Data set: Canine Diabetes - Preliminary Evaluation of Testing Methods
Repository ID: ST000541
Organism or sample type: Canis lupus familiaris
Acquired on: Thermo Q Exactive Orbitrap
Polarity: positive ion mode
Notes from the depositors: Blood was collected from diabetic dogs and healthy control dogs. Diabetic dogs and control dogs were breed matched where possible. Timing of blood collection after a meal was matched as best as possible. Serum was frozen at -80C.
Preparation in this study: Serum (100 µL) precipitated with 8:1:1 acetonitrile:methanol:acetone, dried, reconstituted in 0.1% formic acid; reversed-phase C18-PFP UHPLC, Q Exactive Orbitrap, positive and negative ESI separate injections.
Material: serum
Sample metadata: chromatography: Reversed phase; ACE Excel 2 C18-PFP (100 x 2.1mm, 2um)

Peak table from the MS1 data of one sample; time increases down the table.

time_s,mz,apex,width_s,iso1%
843,91.008,3.4e5,5,-
843,89.008,6.7e5,3,-
844,70.991,1.8e5,8,-
845,74.060,3.5e5,28,-
845,98.014,1.2e6,251,-
845,89.507,1.2e6,3,-
845,89.008,6.1e5,1,-
846,92.503,3.0e5,4,-
847,249.184,5.8e5,3,18
847,366.320,4.0e5,3,20
847,110.989,2.8e5,3,-
847,349.294,1.7e5,3,-
847,89.507,1.2e6,3,-
847,91.008,3.3e5,4,-
847,371.276,2.3e5,2,21
847,343.284,2.2e5,94,-
848,81.520,1.0e6,2,-
849,363.219,3.2e5,2,19
850,89.507,1.1e6,1,-
851,701.557,4.0e5,56,-
851,70.991,1.9e5,1,-
851,89.507,1.1e6,1,-
851,89.008,6.3e5,1,-
851,322.237,2.6e5,3,25
851,322.294,4.9e5,3,-
851,342.277,3.1e5,41,-
851,277.179,1.2e6,2,19
851,327.250,4.0e5,3,23
851,91.008,3.7e5,5,-
851,92.503,2.7e5,4,-
851,318.063,1.7e5,2,-
851,203.106,3.6e5,2,13
851,305.268,2.7e5,3,26
851,161.096,1.9e5,2,-
852,81.520,9.1e5,2,-
852,89.008,6.6e5,2,-
853,213.184,2.1e5,4,-
853,228.268,2.3e5,4,24
853,70.991,1.9e5,8,-
854,92.503,3.3e5,10,-
855,283.262,2.0e5,2,20
856,81.520,8.8e5,1,-
857,482.323,3.0e5,3,-
857,283.224,2.4e5,2,17
857,218.153,1.2e6,2,16
857,233.189,1.1e6,2,18
857,81.520,8.7e5,4,-
857,89.008,7.1e5,4,-
857,251.200,5.2e5,2,15
857,100.014,1.8e5,59,-
857,91.008,3.6e5,4,-
857,261.242,2.5e5,2,22
857,351.282,2.5e5,39,-
857,219.174,5.6e5,3,15
858,110.989,3.0e5,3,-
858,89.507,1.0e6,2,-
859,89.008,6.5e5,3,-
859,702.562,1.8e5,57,-
860,269.247,2.6e5,3,-
860,342.778,1.7e5,26,-
860,283.262,1.9e5,3,24
861,89.507,1.0e6,3,-
861,91.008,3.2e5,2,-
861,110.989,2.8e5,13,-
862,458.347,1.9e5,4,25
862,111.053,2.3e5,1,-
862,81.520,7.6e5,4,-
862,91.008,3.1e5,1,-
863,89.008,6.3e5,3,-
863,703.571,3.1e5,165,-
864,91.008,3.2e5,2,-
864,328.320,2.0e5,3,23
865,70.991,1.8e5,11,-
865,89.507,9.5e5,2,-
865,91.008,3.6e5,3,-
865,414.320,2.3e5,4,30
865,89.008,6.0e5,3,-
866,311.663,1.8e5,4,-
867,89.507,9.7e5,2,-
867,311.161,5.5e5,4,-
867,283.262,5.4e5,2,20
867,312.160,2.3e5,4,36
867,546.352,3.1e5,4,29
867,331.675,2.1e5,5,37
868,227.200,1.7e5,6,-
869,89.008,6.0e5,3,-
869,92.503,3.0e5,10,-
869,310.650,2.7e5,2,-
869,370.294,2.7e5,4,28
870,111.054,1.9e5,5,-
870,81.520,6.3e5,3,-
871,433.763,1.7e5,23,-
871,277.179,7.3e5,2,-
871,310.309,1.8e5,2,28
871,328.320,1.7e5,3,27
871,109.023,5.4e5,5,-
871,91.008,3.5e5,4,-
871,70.991,1.9e5,4,-
872,81.520,6.6e5,4,-
872,89.008,6.3e5,5,-
872,110.990,3.0e5,11,-
872,262.143,3.0e5,2,18
872,89.507,9.3e5,1,-
872,92.503,2.7e5,2,-
874,89.507,8.6e5,2,-
874,91.008,3.1e5,2,-
874,70.991,1.8e5,2,-
874,111.051,2.8e5,41,-
875,109.022,4.9e5,14,-
875,283.262,4.0e5,2,22
875,89.008,5.3e5,3,-
875,163.075,5.7e5,6,-
875,365.135,4.7e5,6,-
875,343.153,3.5e5,6,21
875,360.179,2.1e5,2,21
876,91.008,2.7e5,2,-
877,526.430,2.1e5,7,33
877,302.175,4.0e5,5,38
878,89.008,5.1e5,2,-
878,81.520,3.7e5,2,-
878,281.661,1.9e5,4,-
878,553.329,3.6e5,3,48
878,332.672,9.1e5,5,20
878,310.162,8.0e5,5,31
878,320.167,7.5e5,4,35
878,120.025,6.1e5,6,-
878,552.329,5.6e5,4,-
878,111.038,7.7e5,8,-
878,121.023,2.3e5,7,-
878,424.362,2.6e5,3,-
879,104.107,9.6e5,4,7
879,312.159,7.9e5,6,40
879,309.663,4.5e5,5,-
879,333.174,3.4e5,4,-
879,321.165,3.3e5,4,-
879,552.832,3.3e5,3,-
879,89.507,7.5e5,4,-
879,92.503,2.1e5,1,-
881,482.404,4.8e5,7,32
881,89.507,7.2e5,3,-
881,91.008,3.0e5,4,-
882,89.008,5.8e5,5,-
882,70.991,1.9e5,5,-
882,91.008,3.1e5,1,-
883,205.085,9.5e5,2,15
883,229.582,3.9e5,2,26
883,313.142,3.3e5,3,25
883,230.580,1.8e5,2,39
883,209.069,3.5e5,2,32
883,380.336,4.4e5,2,23
883,228.232,2.3e5,4,-
884,550.385,2.0e5,4,34
884,89.507,7.2e5,1,-
884,385.291,2.0e5,2,26
884,91.008,3.1e5,3,-
884,466.328,1.9e5,3,-
885,89.507,7.4e5,2,-
885,92.503,3.1e5,13,-
886,438.378,8.3e5,6,26
886,89.008,5.7e5,1,-
886,81.520,4.6e5,7,-
886,443.333,3.5e5,6,27
886,140.068,2.2e5,15,-
887,256.299,3.3e5,9,26
887,81.520,4.3e5,2,-
887,91.008,3.5e5,4,-
888,89.507,7.8e5,3,-
888,341.265,3.5e5,2,-
888,485.112,3.3e5,3,37
888,319.283,2.8e5,3,22
889,463.130,5.9e5,2,41
889,336.310,5.7e5,2,20
889,445.119,5.7e5,3,42
889,109.023,4.0e5,3,-
889,223.062,1.8e5,2,19
889,480.156,5.0e5,3,45
889,190.071,1.7e5,3,-
889,85.076,3.5e5,2,-
890,81.520,4.0e5,3,-
890,89.507,7.3e5,1,-
890,377.325,3.4e5,7,26
890,91.008,3.2e5,4,-
890,399.307,4.8e5,6,23
890,286.310,3.9e5,4,20
891,394.352,1.2e6,6,23
891,89.008,5.4e5,2,-
891,113.070,1.9e5,1,-
891,110.988,2.2e5,4,-
891,70.991,1.9e5,6,-
892,90.526,4.8e5,9,-
892,110.989,2.9e5,10,-
892,89.507,7.2e5,1,-
892,89.008,5.0e5,2,-
892,424.341,2.6e5,4,-
892,85.076,1.8e5,1,-
893,81.520,3.9e5,4,-
893,109.022,4.8e5,20,-
893,85.076,2.9e5,1,-
893,638.401,2.1e5,4,39
895,89.008,4.8e5,3,-
895,111.051,2.8e5,24,-
895,275.257,2.2e5,3,23
895,350.325,9.8e5,6,22
895,355.281,5.7e5,7,19
896,333.299,4.1e5,6,-
896,110.023,3.1e5,9,-
896,71.085,2.2e5,1,-
896,89.507,7.8e5,3,-
896,90.504,4.4e5,84,-
896,91.008,3.5e5,5,-
896,90.526,4.5e5,4,-
896,574.575,1.9e5,3,39
896,304.298,2.5e5,3,30
896,81.045,2.3e5,3,-
897,121.023,4.2e5,6,-
897,81.520,3.7e5,4,-
897,85.101,1.7e5,2,-
897,120.025,9.4e5,7,-
897,71.085,4.0e5,3,6
897,299.256,2.3e5,2,-
897,84.064,1.4e6,10,-
897,84.057,2.6e5,5,-
897,92.503,2.5e5,1,-
898,111.039,7.9e5,7,-
898,284.910,2.3e5,140,-
898,783.571,5.0e5,129,-
898,92.503,2.3e5,1,-
899,81.520,3.5e5,3,-
899,110.990,2.8e5,6,-
899,71.085,2.7e5,3,-
899,70.991,2.1e5,7,-
900,89.008,5.3e5,5,-
900,74.060,3.7e5,84,-
901,70.991,2.0e5,1,-
901,90.526,3.9e5,3,-
902,108.518,2.4e5,20,-
902,830.568,2.9e5,39,-
902,89.008,4.8e5,2,-
902,91.008,3.3e5,4,-
902,111.116,2.3e5,2,-
902,199.169,4.7e5,3,12
902,90.526,3.9e5,44,-
902,403.231,1.9e5,2,-
903,85.076,2.9e5,1,-
903,70.991,1.8e5,1,-
903,81.520,3.6e5,2,-
903,89.008,5.3e5,1,-
903,111.053,2.3e5,3,-
903,89.507,6.5e5,6,-
903,92.503,3.2e5,5,-
904,85.076,3.2e5,1,-
904,831.571,1.7e5,35,-
905,92.503,3.1e5,4,-
905,110.990,2.8e5,6,-
905,85.076,2.8e5,1,-
905,70.991,1.7e5,2,-
905,299.257,1.7e5,2,25
905,758.568,1.2e6,166,-
905,782.567,9.8e5,131,-
905,81.520,3.4e5,6,-
905,394.352,3.6e5,7,21
906,89.008,4.9e5,3,-
907,91.008,3.0e5,3,-
907,85.076,4.1e5,1,-
907,349.200,2.8e5,2,23
907,371.182,3.0e5,2,22
907,110.989,2.6e5,8,-
907,89.008,5.1e5,4,-
908,300.289,3.7e5,3,25
908,92.503,2.9e5,3,-
909,85.076,6.9e5,1,-
909,113.070,2.1e5,1,-
909,70.991,1.8e5,2,-
909,91.008,3.0e5,1,-
909,70.991,1.9e5,1,-
910,81.520,2.9e5,1,-
910,85.076,3.8e5,1,-
910,91.008,3.1e5,1,-
911,84.064,5.9e5,14,-
912,125.096,5.1e5,2,8
912,443.239,3.7e5,2,24
912,81.520,2.6e5,2,-
912,279.158,1.8e5,4,17
912,438.284,2.4e5,2,32
912,89.008,4.5e5,3,-
912,838.629,3.5e5,159,-
913,538.385,2.5e5,5,-
913,85.076,8.2e5,1,-
913,103.086,2.4e5,1,-
913,81.520,3.1e5,1,-
913,89.507,5.9e5,1,-
913,113.070,2.4e5,1,-
914,92.503,2.7e5,3,-
914,89.507,5.9e5,4,-
914,407.278,6.7e5,3,27
914,429.260,4.2e5,2,32
914,149.023,1.8e5,5,-
914,424.304,1.7e5,2,33
915,110.989,3.0e5,20,-
915,92.503,2.5e5,1,-
915,85.076,3.0e5,1,-
915,89.008,4.4e5,2,-
916,81.520,3.0e5,7,-
916,839.633,1.7e5,142,-
917,85.076,4.6e5,1,-
917,356.351,2.6e5,2,27
917,338.340,1.7e5,3,32
917,70.991,1.8e5,8,-
918,89.008,4.7e5,2,-
918,109.022,3.7e5,33,-
918,85.076,7.4e5,1,-
918,113.070,1.7e5,2,-
919,89.507,5.2e5,2,-
919,91.008,3.4e5,4,-
920,91.008,2.8e5,1,-
920,89.506,5.4e5,1,-
920,85.076,4.4e5,1,-
920,837.618,3.0e5,126,-
920,760.583,9.9e5,159,46
921,812.610,6.9e5,158,-
921,759.571,5.7e5,142,-
921,70.991,1.7e5,2,-
922,89.507,5.0e5,2,-
922,89.008,5.0e5,2,-
922,113.070,2.3e5,1,-
922,356.351,2.4e5,3,21
923,85.076,6.9e5,1,-
923,89.008,4.5e5,1,-
923,226.158,2.2e5,2,23
923,84.064,5.0e5,3,-
923,81.520,2.7e5,4,-
923,70.991,1.9e5,2,-
924,836.614,5.8e5,149,-
924,85.076,7.5e5,1,-
924,110.991,2.4e5,2,-
924,433.763,2.1e5,72,-
925,89.507,5.2e5,3,-
925,89.008,4.7e5,3,-
925,128.118,2.6e5,1,-
925,113.070,2.4e5,1,-
925,103.086,2.2e5,2,-
925,126.102,2.0e5,1,-
925,89.507,5.8e5,3,-
925,70.991,2.0e5,1,-
925,81.520,2.4e5,2,-
926,91.008,3.5e5,2,-
926,84.064,5.2e5,1,-
927,85.076,1.2e6,1,-
927,103.086,3.7e5,1,-
927,113.070,2.3e5,1,-
927,91.008,3.6e5,2,-
927,335.150,2.0e5,2,24
927,70.991,1.7e5,2,-
927,435.231,1.1e6,97,22
927,279.231,2.5e5,2,20
928,89.008,4.8e5,2,-
928,81.520,2.4e5,4,-
928,140.082,2.0e5,1,-
928,84.064,5.4e5,11,-
929,279.158,1.7e5,4,-
929,128.118,2.3e5,1,-
929,126.102,1.9e5,2,-
929,113.070,3.3e5,2,-
930,89.008,4.0e5,2,-
931,89.008,4.5e5,1,-
931,85.076,8.5e5,1,-
931,89.507,4.9e5,2,-
931,111.054,2.0e5,5,-
931,91.008,3.6e5,3,-
932,89.507,5.3e5,1,-
932,92.503,3.3e5,12,-
932,81.520,2.4e5,2,-
932,70.991,2.1e5,5,-
932,110.023,2.5e5,12,-
933,85.076,6.9e5,1,-
933,113.070,4.5e5,1,-
933,128.118,2.5e5,2,-
933,140.082,2.0e5,1,-
933,126.102,1.8e5,2,-
933,89.507,5.2e5,3,-
934,81.520,2.2e5,1,-
934,89.008,4.6e5,3,-
935,91.008,3.6e5,3,-
935,70.991,2.1e5,6,-
936,85.076,9.8e5,1,-
936,113.070,2.8e5,1,-
936,103.086,1.8e5,1,-
938,89.008,4.6e5,2,-
938,91.008,3.3e5,1,-
938,92.503,3.0e5,2,-
938,113.070,2.7e5,1,-
938,103.086,2.0e5,1,-
938,126.102,1.7e5,1,-
939,89.507,5.0e5,4,-
939,92.503,3.1e5,2,-
939,81.520,2.4e5,5,-
939,89.008,4.5e5,3,-
939,91.008,4.0e5,2,-
939,126.102,3.4e5,1,-
939,140.082,3.2e5,1,-
